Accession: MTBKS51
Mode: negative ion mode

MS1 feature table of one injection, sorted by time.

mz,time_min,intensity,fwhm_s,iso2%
172.862,18.11,1.2e1,4,-
502.732,18.11,1.1e1,4,-
643.643,18.11,1.0e1,6,-
103.923,18.12,2.1e1,15,-
336.797,18.12,1.8e1,5,-
395.779,18.12,1.4e1,4,-
379.783,18.13,3.3e1,3,-
537.718,18.13,2.3e1,4,-
504.709,18.13,1.1e1,5,-
455.776,18.14,1.7e1,5,-
305.860,18.14,1.3e1,5,-
605.668,18.15,2.1e1,5,-
533.721,18.15,1.8e1,4,-
378.781,18.15,8.3e0,5,-
506.719,18.15,8.1e0,3,-
512.747,18.16,1.3e1,5,-
134.867,18.16,1.1e1,6,-
162.926,18.16,1.1e1,6,-
336.859,18.16,2.7e1,4,-
529.716,18.16,1.2e1,2,-
530.693,18.17,6.1e0,5,-
100.953,18.18,1.4e1,5,-
425.808,18.18,9.1e0,3,-
424.776,18.19,2.5e1,4,-
117.934,18.20,1.3e1,8,-
730.576,18.20,8.1e0,4,-
625.624,18.21,9.1e0,5,-
130.888,18.21,1.4e1,5,-
152.892,18.22,2.4e1,10,-
261.872,18.22,1.4e1,2,-
613.689,18.23,1.3e1,5,-
582.710,18.23,1.1e1,4,-
260.864,18.23,7.1e0,5,-
115.926,18.23,5.1e0,2,-
726.614,18.23,5.1e0,5,-
364.799,18.24,2.3e1,5,-
162.889,18.24,1.4e1,5,-
363.780,18.24,8.7e0,5,-
457.783,18.25,9.1e0,3,-
527.681,18.26,7.1e0,4,-
178.974,18.26,5.1e0,5,-
334.787,18.27,3.2e1,4,-
365.808,18.27,5.1e0,4,-
269.826,18.27,3.0e0,3,-
180.898,18.27,1.1e1,4,-
101.937,18.27,6.1e0,2,-
377.800,18.27,6.1e0,4,-
684.684,18.27,3.0e0,4,-
469.779,18.28,2.3e1,7,-
336.849,18.28,2.2e1,3,-
611.722,18.28,7.1e0,4,-
117.924,18.28,5.1e0,3,-
574.707,18.29,7.1e0,5,-
136.911,18.30,7.1e0,3,-
218.864,18.31,3.0e1,5,-
215.862,18.31,1.1e1,4,-
290.798,18.31,1.0e1,8,-
716.643,18.32,1.4e1,5,-
105.934,18.32,8.6e0,3,-
162.978,18.32,1.3e1,3,-
480.719,18.32,1.0e1,3,-
190.869,18.32,7.1e0,4,-
601.702,18.32,5.1e0,4,-
118.939,18.32,5.1e0,4,-
158.888,18.33,6.1e0,5,-
175.872,18.33,6.1e0,7,-
498.789,18.34,6.1e0,4,-
160.892,18.35,1.5e1,5,-
162.896,18.35,1.2e1,4,-
115.924,18.35,9.3e0,5,-
180.896,18.35,9.1e0,4,-
156.892,18.35,8.1e0,4,-
159.892,18.35,6.1e0,4,-
116.929,18.36,2.3e1,10,-
307.786,18.36,2.8e0,2,-
164.892,18.37,1.2e1,4,-
364.790,18.38,1.3e1,6,-
134.867,18.38,6.5e0,4,-
572.725,18.38,5.1e0,4,-
207.833,18.38,5.1e0,5,-
375.786,18.38,5.1e0,10,-
335.787,18.38,1.0e1,7,-
173.876,18.39,3.6e1,5,-
352.850,18.39,2.2e1,5,-
362.807,18.39,7.1e0,5,-
117.919,18.39,4.1e0,4,-
680.579,18.39,3.0e0,4,-
134.989,18.40,8.1e0,4,-
158.892,18.41,7.1e0,3,-
191.928,18.41,3.0e0,4,-
174.872,18.42,2.3e1,4,-
469.785,18.42,1.8e1,3,-
202.922,18.42,3.0e0,4,-
143.944,18.42,2.0e0,4,-
362.793,18.43,6.1e0,3,-
456.752,18.44,6.1e0,5,-
114.935,18.44,3.0e0,5,-
174.879,18.45,1.8e1,7,-
180.905,18.45,8.1e0,5,-
716.653,18.45,6.1e0,3,-
255.879,18.45,2.0e0,3,-
140.899,18.45,2.0e0,4,-
129.875,18.46,6.3e0,5,-
145.933,18.47,1.5e1,4,-
263.868,18.48,3.3e1,5,-
539.704,18.48,3.0e0,4,-
197.891,18.49,4.1e0,5,-
727.584,18.49,2.0e0,3,-
262.861,18.49,2.1e1,5,-
183.011,18.49,1.1e1,6,-
732.618,18.49,4.3e0,6,-
162.892,18.50,2.1e1,9,-
453.781,18.50,1.6e1,10,-
104.928,18.50,7.1e0,5,-
129.878,18.50,6.4e0,6,-
145.876,18.50,6.1e0,6,-
701.653,18.50,3.0e0,5,-
194.900,18.51,4.1e0,4,-
585.656,18.51,2.0e0,4,-
158.939,18.51,2.0e0,4,-
206.973,18.52,1.5e1,5,-
350.848,18.52,7.3e0,3,-
541.707,18.53,1.1e1,6,-
230.858,18.53,4.1e0,7,-
307.857,18.54,2.2e1,5,-
498.778,18.54,3.0e0,4,-
346.861,18.54,2.0e0,4,-
145.930,18.54,1.9e1,9,-
196.894,18.54,4.1e0,3,-
697.626,18.54,2.0e0,6,-
218.871,18.55,1.5e1,3,-
290.786,18.55,8.1e0,4,-
180.903,18.55,7.1e0,3,-
161.892,18.55,6.6e0,7,-
743.552,18.55,3.0e0,5,-
137.005,18.56,3.9e1,6,-
103.923,18.56,2.1e1,6,-
145.881,18.56,5.1e0,5,-
152.894,18.57,2.0e1,5,-
174.875,18.57,1.4e1,7,-
116.927,18.57,1.1e1,4,-
159.895,18.57,1.0e1,4,-
114.944,18.57,6.1e0,4,-
167.898,18.58,3.0e0,5,-
655.647,18.58,3.0e0,5,-
152.899,18.59,1.9e1,5,-
134.982,18.59,1.1e1,4,-
615.720,18.59,5.1e0,6,-
191.937,18.60,6.1e0,3,-
115.920,18.61,7.1e0,2,-
363.790,18.61,4.1e0,4,-
128.929,18.61,4.1e0,6,-
134.854,18.61,2.0e0,5,-
159.895,18.62,9.1e0,4,-
105.935,18.62,8.1e0,7,-
116.932,18.63,1.3e1,4,-
525.710,18.63,9.1e0,4,-
450.695,18.63,3.0e0,4,-
289.773,18.64,3.0e0,6,-
528.745,18.64,2.0e0,3,-
103.919,18.65,1.2e1,3,-
152.896,18.65,2.2e1,8,-
210.943,18.65,7.1e0,3,-
132.868,18.65,6.1e0,3,-
334.791,18.66,6.1e0,3,-
100.956,18.66,5.6e0,6,-
229.016,18.67,5.1e0,7,-
440.819,18.68,4.1e0,4,-
103.921,18.69,1.6e1,4,-
350.849,18.69,5.1e0,5,-
353.850,18.69,4.1e0,2,-
175.852,18.69,4.1e0,5,-
190.929,18.70,2.3e1,3,-
217.860,18.70,2.1e1,3,-
263.862,18.71,2.6e1,11,-
352.862,18.72,1.1e1,5,-
582.680,18.72,3.0e0,4,-
574.737,18.72,2.0e0,4,-
162.979,18.73,1.8e1,6,-
453.783,18.73,7.1e0,10,-
130.885,18.73,3.0e0,4,-
146.936,18.75,3.2e1,12,-
218.864,18.75,1.3e1,5,-
100.952,18.75,7.1e0,4,-
151.924,18.75,5.1e0,4,-
699.625,18.76,5.1e0,4,-
190.929,18.76,2.6e1,8,-
162.894,18.76,1.9e1,5,-
134.987,18.76,1.4e1,15,-
556.711,18.76,5.1e0,4,-
105.936,18.77,1.1e1,2,-
118.992,18.77,8.1e0,5,-
508.716,18.77,4.1e0,5,-
533.721,18.77,3.0e0,4,-
174.879,18.78,1.4e1,6,-
183.014,18.79,1.9e1,4,-
424.778,18.79,9.9e0,5,-
506.708,18.79,3.0e0,5,-
180.843,18.79,3.0e0,3,-
673.692,18.80,3.0e0,5,-
145.927,18.81,9.1e0,4,-
416.785,18.81,6.1e0,5,-
338.846,18.81,2.0e0,5,-
103.949,18.81,5.1e0,6,-
346.803,18.81,3.1e0,7,-
484.728,18.81,3.0e0,4,-
501.760,18.81,3.0e0,4,-
158.889,18.82,6.5e0,5,-
101.942,18.83,6.1e0,7,-
129.877,18.84,9.1e0,5,-
206.972,18.85,2.1e1,22,-
338.846,18.85,2.0e0,5,-
115.923,18.86,6.1e0,2,-
143.893,18.86,3.0e0,3,-
130.889,18.86,3.0e0,4,-
330.831,18.86,2.0e0,3,-
457.759,18.87,5.1e0,4,-
424.813,18.87,4.6e0,3,-
116.927,18.87,2.1e1,12,-
262.853,18.87,1.7e1,5,-
104.930,18.87,3.0e0,5,-
189.865,18.87,3.0e0,4,-
162.894,18.88,1.8e1,10,-
263.868,18.88,1.8e1,6,-
164.893,18.89,8.1e0,6,-
253.824,18.89,3.1e0,4,-
206.915,18.89,3.0e0,7,-
103.919,18.90,1.4e1,7,-
100.956,18.90,4.1e0,5,-
178.979,18.91,1.1e1,8,-
118.992,18.91,9.1e0,5,-
129.881,18.91,5.1e0,5,-
278.854,18.91,4.1e0,8,-
175.874,18.91,4.1e0,4,-
161.893,18.92,6.1e0,4,-
174.950,18.92,3.0e0,5,-
114.946,18.92,3.0e0,5,-
173.875,18.92,2.4e1,6,-
116.928,18.92,1.8e1,13,-
134.859,18.92,4.1e0,4,-
532.727,18.92,3.0e0,3,-
334.866,18.92,2.0e0,6,-
159.895,18.93,1.6e1,5,-
152.894,18.93,1.4e1,3,-
336.855,18.93,8.1e0,3,-
611.664,18.93,3.0e0,2,-
115.917,18.94,6.1e0,6,-
172.862,18.94,6.1e0,4,-
146.933,18.98,1.9e1,4,-
152.900,18.98,1.2e1,4,-
217.857,18.98,1.3e1,4,-
134.986,18.98,1.0e1,8,-
180.894,18.98,7.1e0,5,-
307.861,18.99,9.1e0,6,-
640.636,19.00,2.0e0,6,-
364.774,19.00,2.0e0,7,-
158.893,19.01,8.2e0,3,-
216.830,19.01,7.1e0,3,-
136.909,19.01,5.5e0,5,-
613.702,19.01,2.0e0,3,-
150.913,19.02,6.2e0,4,-
162.979,19.03,1.3e1,4,-
156.899,19.03,1.0e1,13,-
154.894,19.03,3.0e0,4,-
158.937,19.04,3.0e0,5,-
190.927,19.05,2.4e1,13,-
103.919,19.05,1.5e1,8,-
411.764,19.05,3.0e0,5,-
146.935,19.06,2.0e1,7,-
459.768,19.06,4.1e0,4,-
147.933,19.06,2.0e0,4,-
173.867,19.07,1.9e1,6,-
115.917,19.07,5.0e0,4,-
145.930,19.08,1.2e1,5,-
262.854,19.09,1.6e1,6,-
350.835,19.09,4.1e0,4,-
146.941,19.09,2.3e1,9,-
118.987,19.10,7.1e0,5,-
142.946,19.11,4.1e0,2,-
206.975,19.12,1.2e1,6,-
158.891,19.12,9.1e0,3,-
105.929,19.12,4.1e0,6,-
105.942,19.13,4.1e0,4,-
562.716,19.13,2.0e0,5,-
173.869,19.14,1.6e1,5,-
260.870,19.14,4.1e0,4,-
134.866,19.14,4.1e0,7,-
252.829,19.15,3.0e0,5,-
152.897,19.16,1.1e1,5,-
178.979,19.17,1.4e1,6,-
118.992,19.17,8.1e0,5,-
151.923,19.17,4.1e0,9,-
183.015,19.18,1.6e1,12,-
572.729,19.18,2.0e0,4,-
496.705,19.19,3.0e0,4,-
134.985,19.20,1.4e1,5,-
263.863,19.20,1.4e1,3,-
387.810,19.20,4.1e0,7,-
210.950,19.20,5.1e0,6,-
102.949,19.21,3.3e1,18,-
134.989,19.21,1.5e1,13,-
440.823,19.21,5.1e0,6,-
103.918,19.22,1.4e1,7,-
218.871,19.22,1.2e1,8,-
115.918,19.22,7.6e0,11,-
162.983,19.23,1.6e1,6,-
158.890,19.23,8.1e0,9,-
420.782,19.23,6.1e0,5,-
162.895,19.25,1.6e1,7,-
161.893,19.25,5.1e0,4,-
146.937,19.25,2.3e1,7,-
307.854,19.26,9.3e0,7,-
229.029,19.26,5.1e0,4,-
136.911,19.26,4.1e0,4,-
175.877,19.26,3.0e0,7,-
173.873,19.27,2.0e1,12,-
178.981,19.27,8.1e0,6,-
182.897,19.27,4.1e0,4,-
118.945,19.27,3.0e0,4,-
180.976,19.27,3.0e0,4,-
453.769,19.28,6.1e0,3,-
186.881,19.28,5.1e0,5,-
159.896,19.29,7.1e0,6,-
100.930,19.29,3.0e0,4,-
128.924,19.30,3.0e0,6,-
117.929,19.31,5.1e0,6,-
101.940,19.31,4.1e0,6,-
217.861,19.32,1.2e1,5,-
377.769,19.32,3.0e0,6,-
251.817,19.32,2.0e0,3,-
206.973,19.33,2.2e1,14,-
191.935,19.34,3.0e0,5,-
270.870,19.34,3.0e0,3,-
150.917,19.37,4.1e0,6,-
174.878,19.38,1.2e1,6,-
138.009,19.38,3.0e0,2,-
289.785,19.38,2.0e0,5,-
134.987,19.39,1.4e1,7,-
117.924,19.39,5.1e0,4,-
145.931,19.40,1.0e1,6,-
161.897,19.40,6.1e0,2,-
183.015,19.41,1.8e1,8,-
440.834,19.42,3.0e0,3,-
105.937,19.42,7.1e0,6,-
217.866,19.45,1.1e1,3,-
129.881,19.46,4.1e0,2,-
